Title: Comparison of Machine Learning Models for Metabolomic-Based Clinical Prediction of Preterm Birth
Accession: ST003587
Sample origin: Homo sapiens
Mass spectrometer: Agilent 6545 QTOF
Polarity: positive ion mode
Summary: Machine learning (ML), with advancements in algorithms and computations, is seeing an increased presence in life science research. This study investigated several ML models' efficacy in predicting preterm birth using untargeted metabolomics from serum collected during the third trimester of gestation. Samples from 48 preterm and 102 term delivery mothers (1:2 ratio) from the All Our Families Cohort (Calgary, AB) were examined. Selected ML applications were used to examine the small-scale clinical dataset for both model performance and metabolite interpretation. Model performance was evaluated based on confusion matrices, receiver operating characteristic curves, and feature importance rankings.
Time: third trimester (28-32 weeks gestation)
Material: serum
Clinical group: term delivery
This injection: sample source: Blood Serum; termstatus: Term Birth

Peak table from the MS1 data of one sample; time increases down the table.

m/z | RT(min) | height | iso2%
503.827 | 7.56 | 1.0e3 | -
429.275 | 7.56 | 8.0e2 | -
407.262 | 7.56 | 7.4e2 | -
495.314 | 7.56 | 6.7e2 | -
337.161 | 7.56 | 1.0e3 | -
473.301 | 7.56 | 7.3e2 | -
418.253 | 7.57 | 4.4e3 | -
462.279 | 7.57 | 4.4e3 | -
407.203 | 7.57 | 4.3e3 | -
484.292 | 7.57 | 3.9e3 | -
238.141 | 7.57 | 1.3e3 | -
437.788 | 7.57 | 1.3e3 | -
726.467 | 7.57 | 9.4e2 | -
415.775 | 7.57 | 8.2e2 | -
550.331 | 7.58 | 2.0e3 | -
374.227 | 7.58 | 1.9e3 | -
813.516 | 7.58 | 1.2e3 | -
219.135 | 7.58 | 1.0e3 | -
447.256 | 7.58 | 8.9e2 | -
651.222 | 7.58 | 8.3e2 | -
396.240 | 7.58 | 3.5e3 | -
528.318 | 7.58 | 2.8e3 | -
769.490 | 7.58 | 1.9e3 | -
572.344 | 7.58 | 1.6e3 | -
594.358 | 7.58 | 1.1e3 | -
616.370 | 7.58 | 6.9e2 | -
547.854 | 7.58 | 6.6e2 | -
506.306 | 7.59 | 3.4e3 | -
385.249 | 7.59 | 6.2e2 | -
681.438 | 7.59 | 3.4e3 | -
158.153 | 7.59 | 2.3e3 | -
649.225 | 7.59 | 1.3e3 | -
459.801 | 7.59 | 1.2e3 | -
525.840 | 7.59 | 7.3e2 | -
441.269 | 7.59 | 6.2e2 | -
637.412 | 7.60 | 4.0e3 | -
725.464 | 7.60 | 2.6e3 | -
463.282 | 7.60 | 6.6e2 | -
148.562 | 7.60 | 1.7e3 | -
396.742 | 7.60 | 1.4e3 | -
217.143 | 7.60 | 8.9e2 | -
239.125 | 7.61 | 4.4e3 | -
302.214 | 7.61 | 1.6e3 | -
199.132 | 7.61 | 1.0e3 | -
239.162 | 7.61 | 6.4e2 | -
405.250 | 7.61 | 6.0e2 | -
221.151 | 7.61 | 5.8e2 | -
139.112 | 7.61 | 7.2e2 | -
255.090 | 7.61 | 6.9e2 | -
301.140 | 7.63 | 1.6e3 | -
107.950 | 7.63 | 8.8e2 | -
594.387 | 7.63 | 6.6e2 | -
507.340 | 7.63 | 1.0e3 | -
184.169 | 7.64 | 7.1e2 | -
593.386 | 7.65 | 2.2e3 | -
500.378 | 7.65 | 2.4e3 | -
297.167 | 7.65 | 9.8e2 | -
483.351 | 7.65 | 9.3e2 | -
286.143 | 7.66 | 1.9e3 | -
225.128 | 7.66 | 8.5e2 | -
491.282 | 7.66 | 8.3e2 | -
535.308 | 7.66 | 6.2e2 | -
249.109 | 7.66 | 9.1e2 | -
549.358 | 7.67 | 3.5e3 | -
417.246 | 7.67 | 1.8e3 | -
277.141 | 7.68 | 2.1e3 | -
68.993 | 7.68 | 8.8e2 | -
513.296 | 7.68 | 6.0e2 | -
519.312 | 7.69 | 1.2e3 | -
295.187 | 7.69 | 8.7e2 | -
315.216 | 7.69 | 3.1e3 | -
181.122 | 7.70 | 1.3e3 | -
203.104 | 7.71 | 2.2e3 | -
206.118 | 7.71 | 1.9e3 | -
469.269 | 7.71 | 9.3e2 | -
279.156 | 7.71 | 2.0e3 | -
285.257 | 7.71 | 1.3e3 | -
253.141 | 7.72 | 2.2e3 | -
228.196 | 7.72 | 4.2e3 | -
268.188 | 7.72 | 1.6e3 | -
425.243 | 7.72 | 7.7e2 | -
237.146 | 7.73 | 1.6e3 | -
231.063 | 7.73 | 9.5e2 | -
297.130 | 7.73 | 9.4e2 | -
185.154 | 7.73 | 8.9e2 | -
383.166 | 7.74 | 7.7e2 | -
289.201 | 7.75 | 4.6e3 | -
184.591 | 7.75 | 1.8e3 | -
208.134 | 7.75 | 1.4e3 | -
327.147 | 7.75 | 7.1e2 | -
333.164 | 7.75 | 1.4e3 | -
213.128 | 7.75 | 1.1e3 | -
164.078 | 7.75 | 6.3e2 | -
351.177 | 7.76 | 4.6e3 | -
329.194 | 7.77 | 6.3e2 | -
470.286 | 7.78 | 6.5e2 | -
255.167 | 7.79 | 1.7e3 | -
263.161 | 7.80 | 4.6e3 | -
316.188 | 7.80 | 9.2e2 | -
118.086 | 7.80 | 1.3e3 | -
86.517 | 7.80 | 6.0e2 | -
172.169 | 7.82 | 1.7e3 | -
281.172 | 7.83 | 1.3e3 | -
405.187 | 7.84 | 1.1e3 | -
208.065 | 7.84 | 7.2e2 | -
180.136 | 7.85 | 2.2e3 | -
461.272 | 7.85 | 1.0e3 | -
139.581 | 7.85 | 5.9e2 | -
251.125 | 7.85 | 1.3e3 | -
255.193 | 7.85 | 5.7e2 | -
253.177 | 7.86 | 3.9e3 | -
667.419 | 7.86 | 8.0e2 | -
250.114 | 7.86 | 8.0e2 | -
209.114 | 7.86 | 7.9e2 | -
351.213 | 7.86 | 5.9e2 | -
413.136 | 7.86 | 2.1e3 | -
335.182 | 7.86 | 1.1e3 | -
443.262 | 7.86 | 8.9e2 | -
359.182 | 7.86 | 6.8e2 | -
109.101 | 7.87 | 1.2e3 | -
247.167 | 7.87 | 7.7e2 | -
391.208 | 7.87 | 7.4e2 | -
155.107 | 7.87 | 6.5e2 | -
645.391 | 7.87 | 6.2e2 | -
411.198 | 7.87 | 2.4e3 | -
601.866 | 7.87 | 9.5e2 | -
138.057 | 7.87 | 8.6e2 | -
293.135 | 7.87 | 7.9e2 | -
230.248 | 7.88 | 2.8e3 | -
623.880 | 7.88 | 6.2e2 | -
579.364 | 7.89 | 3.1e3 | -
623.391 | 7.89 | 1.6e3 | -
492.317 | 7.89 | 1.0e3 | -
535.338 | 7.89 | 4.4e3 | -
431.260 | 7.89 | 3.2e3 | 14
579.854 | 7.89 | 1.2e3 | -
601.365 | 7.90 | 1.3e3 | -
576.874 | 7.90 | 6.0e2 | -
530.388 | 7.90 | 5.8e2 | -
557.339 | 7.90 | 2.5e3 | -
535.828 | 7.90 | 1.4e3 | -
554.861 | 7.90 | 7.9e2 | -
359.239 | 7.91 | 2.3e3 | -
207.135 | 7.91 | 1.0e3 | -
442.336 | 7.91 | 8.5e2 | -
504.321 | 7.91 | 8.0e2 | -
474.266 | 7.91 | 7.4e2 | -
486.362 | 7.91 | 7.1e2 | -
673.305 | 7.91 | 6.5e2 | -
398.310 | 7.91 | 6.2e2 | -
491.802 | 7.92 | 2.0e3 | -
295.151 | 7.92 | 2.0e3 | -
557.841 | 7.92 | 1.3e3 | -
536.342 | 7.92 | 8.7e2 | -
532.848 | 7.92 | 8.6e2 | -
503.318 | 7.92 | 3.9e3 | -
510.835 | 7.92 | 1.1e3 | -
458.295 | 7.92 | 7.9e2 | -
480.308 | 7.92 | 7.6e2 | -
580.368 | 7.92 | 5.8e2 | -
583.254 | 7.93 | 1.1e3 | -
95.049 | 7.94 | 6.3e2 | -
502.322 | 7.94 | 6.1e2 | -
513.313 | 7.95 | 3.1e3 | -
633.254 | 7.95 | 2.2e3 | -
239.162 | 7.95 | 2.1e3 | -
302.999 | 7.95 | 2.1e3 | -
315.213 | 7.95 | 1.9e3 | -
339.177 | 7.95 | 9.5e2 | -
238.021 | 7.95 | 4.4e3 | -
178.014 | 7.95 | 3.7e3 | -
219.047 | 7.95 | 2.9e3 | -
347.040 | 7.95 | 2.1e3 | -
179.014 | 7.95 | 1.8e3 | -
150.016 | 7.95 | 1.4e3 | -
171.027 | 7.95 | 1.1e3 | -
488.822 | 7.95 | 1.0e3 | -
266.520 | 7.95 | 8.2e2 | -
236.073 | 7.95 | 7.0e2 | -
239.020 | 7.95 | 6.0e2 | -
158.519 | 7.96 | 3.2e3 | -
321.166 | 7.96 | 1.5e3 | -
198.974 | 7.96 | 8.4e2 | -
138.006 | 7.96 | 6.9e2 | -
423.197 | 7.96 | 5.9e2 | -
514.316 | 7.96 | 5.7e2 | -
469.287 | 7.96 | 4.1e3 | -
175.024 | 7.96 | 9.6e2 | -
180.012 | 7.96 | 7.8e2 | -
459.068 | 7.96 | 7.4e2 | -
871.557 | 7.96 | 6.0e2 | -
147.011 | 7.96 | 6.0e2 | -
591.370 | 7.96 | 5.7e2 | -
162.038 | 7.97 | 8.3e2 | -
385.221 | 7.98 | 1.8e3 | -
325.161 | 7.98 | 8.7e2 | -
225.195 | 7.98 | 7.9e2 | -
547.344 | 7.98 | 6.7e2 | -
447.775 | 7.99 | 1.6e3 | -
425.762 | 7.99 | 1.2e3 | -
